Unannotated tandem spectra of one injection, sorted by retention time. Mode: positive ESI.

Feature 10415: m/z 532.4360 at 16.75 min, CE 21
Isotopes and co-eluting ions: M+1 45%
[142.123, 100] / [64.978, 32] / [66.928, 28] / [105.114, 27] / [153.155, 27] / [196.112, 26] / [56.993, 25] / [120.870, 25] / [125.925, 24] / [481.499, 24]

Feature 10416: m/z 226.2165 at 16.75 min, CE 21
[226.217, 100] / [86.097, 7] / [126.128, 7] / [154.159, 7] / [184.169, 4] / [166.159, 4] / [102.128, 3] / [101.115, 3] / [100.112, 3] / [68.078, 2] / [129.163, 2] / [93.962, 2]

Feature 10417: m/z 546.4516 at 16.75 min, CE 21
[156.138, 100] / [143.886, 39] / [363.025, 39] / [472.415, 35] / [120.088, 34]

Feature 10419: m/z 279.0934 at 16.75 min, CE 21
[149.023, 100] / [167.034, 37] / [279.093, 12] / [71.086, 7] / [57.070, 5]

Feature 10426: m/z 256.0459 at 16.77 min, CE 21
[256.046, 100] / [194.009, 69] / [125.107, 8]

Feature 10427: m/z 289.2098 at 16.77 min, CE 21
[88.112, 100] / [70.957, 14] / [50.009, 12] / [130.916, 12] / [58.039, 12] / [108.130, 11] / [252.779, 11] / [132.054, 11] / [251.109, 11] / [221.183, 10] / [91.928, 10]

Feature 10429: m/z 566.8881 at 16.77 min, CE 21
[158.964, 100] / [282.280, 84] / [328.341, 76] / [299.306, 75] / [310.311, 75] / [300.310, 74] / [430.915, 56] / [311.314, 55] / [282.299, 48] / [283.282, 44] / [327.338, 42] / [281.294, 40] / [92.000, 32] / [294.001, 32] / [476.478, 31]

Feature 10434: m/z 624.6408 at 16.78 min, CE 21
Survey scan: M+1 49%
[88.112, 100] / [513.254, 39] / [569.317, 23] / [546.271, 18] / [209.958, 18] / [532.837, 17] / [229.871, 17] / [116.954, 17] / [124.068, 16] / [96.131, 15]

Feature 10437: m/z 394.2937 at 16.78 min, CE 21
[209.117, 100] / [151.028, 62] / [150.026, 59] / [66.086, 44] / [169.039, 43] / [72.089, 42] / [184.193, 41] / [172.178, 37] / [266.309, 34] / [83.991, 34] / [66.088, 31]

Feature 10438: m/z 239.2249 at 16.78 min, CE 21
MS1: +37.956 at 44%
[102.128, 100] / [89.060, 12] / [137.907, 7] / [59.026, 7]

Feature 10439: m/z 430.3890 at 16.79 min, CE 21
[158.964, 100] / [64.977, 13] / [430.388, 12] / [60.081, 10] / [354.774, 5] / [397.698, 5] / [171.832, 4] / [50.961, 4] / [60.978, 4] / [162.174, 4] / [210.851, 4]

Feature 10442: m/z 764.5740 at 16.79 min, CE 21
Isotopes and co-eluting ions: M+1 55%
[102.128, 100] / [764.574, 39]

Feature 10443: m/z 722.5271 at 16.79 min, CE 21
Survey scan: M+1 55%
[722.527, 100] / [663.454, 39] / [551.328, 32] / [607.389, 30] / [495.266, 7] / [608.395, 5] / [636.145, 3] / [216.172, 3] / [693.514, 3] / [147.142, 3] / [444.987, 3] / [121.914, 3] / [183.112, 3]

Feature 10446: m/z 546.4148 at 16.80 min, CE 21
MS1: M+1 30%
[156.138, 100] / [127.868, 44] / [508.285, 44] / [140.878, 44] / [508.770, 39] / [253.986, 37] / [173.175, 37]

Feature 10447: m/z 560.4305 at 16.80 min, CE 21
[170.154, 100] / [219.841, 60] / [317.858, 55] / [92.012, 54] / [188.008, 51] / [151.095, 51] / [204.930, 50]

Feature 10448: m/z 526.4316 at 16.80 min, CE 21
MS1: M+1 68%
[526.431, 100] / [327.202, 65] / [89.060, 63] / [133.086, 38] / [426.185, 24] / [471.490, 23] / [209.118, 21] / [281.198, 20] / [458.827, 20] / [351.225, 19] / [117.994, 19] / [107.129, 19] / [66.897, 18] / [364.804, 18]

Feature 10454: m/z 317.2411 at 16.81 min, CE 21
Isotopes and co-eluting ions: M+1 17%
[102.128, 100] / [94.066, 9] / [214.054, 8] / [188.916, 8] / [98.069, 8]

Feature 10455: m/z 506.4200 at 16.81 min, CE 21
[116.107, 100] / [190.955, 77] / [484.405, 77] / [301.366, 76] / [141.018, 71] / [69.912, 70] / [332.091, 69] / [93.029, 67] / [259.034, 62] / [307.876, 61]

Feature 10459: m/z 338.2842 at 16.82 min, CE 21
[338.286, 100] / [256.263, 71] / [321.316, 10] / [207.186, 10]

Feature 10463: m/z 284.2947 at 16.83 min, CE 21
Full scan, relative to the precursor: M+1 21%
[284.295, 100] / [88.076, 1]

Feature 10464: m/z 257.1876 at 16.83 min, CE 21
[257.188, 100] / [195.013, 3] / [75.045, 1] / [83.882, 1] / [243.738, 1] / [196.005, 1] / [111.037, 1] / [66.881, 1]

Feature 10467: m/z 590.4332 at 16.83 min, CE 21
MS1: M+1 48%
[102.128, 100] / [590.429, 43] / [517.311, 20] / [446.453, 18] / [486.177, 18] / [455.743, 16] / [132.928, 15] / [111.001, 15] / [481.412, 14]

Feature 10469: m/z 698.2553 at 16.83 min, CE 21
[698.255, 100] / [221.085, 28] / [369.124, 23] / [225.044, 23] / [295.103, 21] / [248.874, 18] / [239.095, 16] / [268.037, 15] / [527.881, 15] / [230.243, 15] / [295.128, 14]

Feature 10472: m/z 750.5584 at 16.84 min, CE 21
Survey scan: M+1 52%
[88.112, 100] / [750.558, 59]

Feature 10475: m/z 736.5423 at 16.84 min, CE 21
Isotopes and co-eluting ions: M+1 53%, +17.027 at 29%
[736.542, 100] / [607.390, 11] / [663.454, 9] / [551.326, 4] / [202.065, 4] / [495.263, 4] / [504.786, 3] / [426.149, 3] / [484.789, 3] / [337.985, 3] / [536.648, 3] / [351.688, 3] / [316.320, 3] / [430.795, 2]

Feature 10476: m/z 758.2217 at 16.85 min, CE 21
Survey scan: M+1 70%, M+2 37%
[299.062, 100] / [281.052, 74] / [416.038, 73] / [359.029, 66] / [430.088, 63] / [149.045, 62] / [415.038, 58] / [300.062, 56] / [356.072, 44] / [429.089, 44] / [202.066, 42] / [239.096, 40] / [360.029, 40] / [221.086, 38] / [504.106, 35] / [342.020, 32] / [142.872, 30] / [341.681, 30]

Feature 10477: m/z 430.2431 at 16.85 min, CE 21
[158.964, 100] / [430.243, 64] / [64.977, 14] / [60.081, 12] / [264.184, 7] / [224.246, 7] / [199.182, 7] / [360.029, 7] / [208.954, 6] / [96.931, 6] / [414.918, 6] / [52.008, 6]

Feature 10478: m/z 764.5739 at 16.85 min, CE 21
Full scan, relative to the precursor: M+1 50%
[102.128, 100] / [103.131, 39] / [711.928, 15] / [214.832, 14] / [401.251, 14] / [268.140, 14] / [509.945, 13] / [216.220, 13] / [513.972, 13] / [363.940, 13]

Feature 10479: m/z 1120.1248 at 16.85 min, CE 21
[321.065, 100] / [272.385, 99] / [326.177, 93] / [171.322, 89] / [148.617, 85] / [125.756, 82]

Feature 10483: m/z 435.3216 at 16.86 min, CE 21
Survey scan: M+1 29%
[435.327, 100] / [95.113, 30] / [298.289, 22] / [188.216, 21] / [408.192, 21] / [56.047, 21] / [307.210, 21] / [353.747, 20]

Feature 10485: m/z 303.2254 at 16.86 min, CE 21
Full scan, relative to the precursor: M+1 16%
[102.128, 100] / [67.887, 10] / [192.130, 9] / [301.343, 9] / [230.755, 8] / [264.069, 7]

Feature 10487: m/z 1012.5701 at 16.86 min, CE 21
[438.695, 100] / [109.133, 96] / [741.308, 92] / [912.383, 92] / [343.834, 87] / [448.387, 86] / [271.985, 84] / [232.083, 83] / [481.373, 82] / [405.032, 82]

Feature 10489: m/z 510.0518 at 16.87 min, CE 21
[102.128, 100] / [56.952, 47] / [425.392, 42] / [211.013, 42] / [205.082, 41] / [247.957, 41] / [92.105, 39]

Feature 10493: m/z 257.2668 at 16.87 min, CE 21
[257.267, 100] / [202.078, 5] / [195.012, 4] / [196.005, 1] / [211.788, 1] / [147.090, 1] / [126.110, 1] / [163.085, 1] / [64.964, 1]

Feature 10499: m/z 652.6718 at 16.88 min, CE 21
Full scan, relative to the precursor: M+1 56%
[88.112, 100] / [652.673, 43] / [202.078, 40] / [565.570, 13] / [107.967, 10] / [185.986, 9] / [81.871, 9] / [321.956, 7] / [79.969, 7]

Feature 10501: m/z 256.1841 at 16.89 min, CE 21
[256.184, 100] / [194.009, 5] / [202.078, 2] / [125.107, 1]

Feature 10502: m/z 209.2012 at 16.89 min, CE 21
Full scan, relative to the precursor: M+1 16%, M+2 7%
[209.201, 100] / [149.023, 4] / [202.078, 1] / [167.034, 1]

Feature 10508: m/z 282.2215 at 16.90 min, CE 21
[282.222, 100] / [202.078, 35] / [96.873, 5] / [75.896, 5]

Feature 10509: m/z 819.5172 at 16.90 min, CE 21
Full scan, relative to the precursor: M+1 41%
[202.078, 100] / [156.174, 28] / [203.081, 18] / [151.025, 18] / [128.066, 18] / [142.084, 17] / [156.841, 15]

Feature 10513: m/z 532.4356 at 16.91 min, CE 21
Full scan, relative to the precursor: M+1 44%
[202.078, 100] / [142.123, 75] / [445.262, 22] / [408.181, 18] / [428.021, 17] / [79.010, 15]

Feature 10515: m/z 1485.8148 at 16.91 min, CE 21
[202.078, 100] / [1435.319, 25] / [611.211, 22] / [313.845, 19] / [346.185, 18]

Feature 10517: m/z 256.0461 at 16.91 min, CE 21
[256.046, 100] / [194.009, 80] / [202.078, 24] / [125.107, 8] / [174.106, 7]

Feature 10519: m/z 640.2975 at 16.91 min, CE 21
[102.127, 100] / [538.535, 28] / [300.309, 22] / [296.766, 20] / [544.312, 19] / [241.733, 18] / [220.267, 18]

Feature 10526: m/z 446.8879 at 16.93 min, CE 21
[174.938, 100] / [50.070, 60] / [176.841, 58] / [64.892, 55] / [323.223, 54] / [104.952, 50] / [441.140, 50] / [80.973, 47] / [149.024, 46]

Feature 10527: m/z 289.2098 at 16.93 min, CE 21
[88.112, 100] / [201.069, 14] / [224.928, 14] / [142.165, 14] / [136.983, 13] / [92.977, 13]

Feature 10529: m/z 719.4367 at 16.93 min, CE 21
[582.688, 100] / [111.994, 89] / [549.206, 87] / [332.994, 86] / [76.964, 86] / [110.115, 81] / [162.091, 80] / [94.013, 78]

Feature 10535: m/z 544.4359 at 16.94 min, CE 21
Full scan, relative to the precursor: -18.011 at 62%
[227.084, 100] / [158.964, 66] / [308.958, 42] / [102.128, 41] / [118.930, 40] / [212.961, 39] / [166.936, 35] / [84.028, 35]

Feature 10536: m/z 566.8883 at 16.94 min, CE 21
[283.283, 100] / [310.310, 81] / [311.313, 78] / [328.340, 72] / [430.914, 64] / [327.337, 61] / [309.326, 60] / [299.305, 60] / [300.309, 56] / [282.280, 52] / [158.964, 52] / [402.323, 36] / [422.290, 35] / [97.917, 35] / [346.736, 34] / [173.960, 33] / [449.230, 33]

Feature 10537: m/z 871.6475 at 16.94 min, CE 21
[209.201, 100] / [258.321, 17] / [106.855, 14] / [351.841, 14] / [129.919, 14]

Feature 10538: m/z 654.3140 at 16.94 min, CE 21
[88.112, 100] / [274.883, 29] / [71.080, 28] / [155.084, 27] / [233.910, 26] / [163.979, 26] / [291.700, 25] / [94.123, 25]

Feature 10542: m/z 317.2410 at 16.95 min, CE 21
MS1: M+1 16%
[102.128, 100] / [59.735, 9] / [122.137, 9] / [58.756, 8] / [194.646, 7] / [98.398, 7] / [53.672, 7] / [60.106, 7] / [108.155, 7] / [64.588, 7] / [83.740, 7]

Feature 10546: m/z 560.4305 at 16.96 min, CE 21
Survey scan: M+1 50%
[170.154, 100] / [64.978, 49] / [108.890, 41] / [410.265, 41] / [524.487, 41] / [288.139, 40] / [69.937, 39] / [518.451, 39] / [159.803, 37] / [111.923, 36] / [173.788, 35]

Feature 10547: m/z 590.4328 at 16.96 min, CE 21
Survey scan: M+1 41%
[102.128, 100] / [283.029, 33] / [201.070, 32] / [220.280, 32] / [508.772, 30] / [488.859, 27]

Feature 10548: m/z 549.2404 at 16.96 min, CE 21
[413.265, 100] / [228.201, 67] / [465.946, 56] / [107.855, 50] / [177.076, 50] / [184.890, 45]

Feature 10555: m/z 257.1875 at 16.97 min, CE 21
[257.188, 100] / [195.012, 3] / [194.009, 1] / [196.004, 1] / [74.102, 1] / [77.081, 1] / [152.972, 1] / [189.198, 1] / [57.984, 1]

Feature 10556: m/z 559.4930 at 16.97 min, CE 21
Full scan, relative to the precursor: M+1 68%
[517.448, 100] / [255.942, 50] / [133.912, 48] / [299.936, 45] / [121.956, 45] / [493.544, 45] / [64.977, 42] / [178.798, 41] / [65.966, 41] / [65.925, 40] / [206.000, 40]

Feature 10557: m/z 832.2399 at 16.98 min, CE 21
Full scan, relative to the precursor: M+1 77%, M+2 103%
[832.241, 100] / [355.070, 53] / [299.062, 16] / [281.051, 13] / [221.084, 10] / [429.088, 7] / [281.194, 6] / [173.815, 6] / [488.690, 6] / [239.095, 6] / [164.192, 6] / [424.836, 6] / [142.086, 5]

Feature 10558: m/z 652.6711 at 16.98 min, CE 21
[88.112, 100] / [117.920, 20] / [642.586, 20] / [388.018, 19] / [479.879, 19] / [423.812, 19] / [259.074, 18] / [164.020, 17]

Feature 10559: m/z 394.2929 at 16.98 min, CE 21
[150.026, 100] / [209.117, 78] / [149.023, 54] / [313.162, 47] / [54.079, 42] / [70.962, 41] / [121.073, 39]

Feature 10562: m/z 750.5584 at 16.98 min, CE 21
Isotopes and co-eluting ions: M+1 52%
[88.112, 100] / [750.558, 56]

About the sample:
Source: Homo sapiens; human cytomegalovirus
Acquired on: Thermo Orbitrap Exploris 240
Run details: material: cultured primary fibroblast cells; strain: primary human foreskin fibroblasts (HFF); method: positive mode, reversed phase C18; treatment: HCMV infection with vehicle (water); time: 72 hours post infection; sample source: Primary human fibroblast cells (HFF)
Project: Measuring PC lipids in HCMV infected fibroblasts treated with phosphonoacetic acid (PAA).
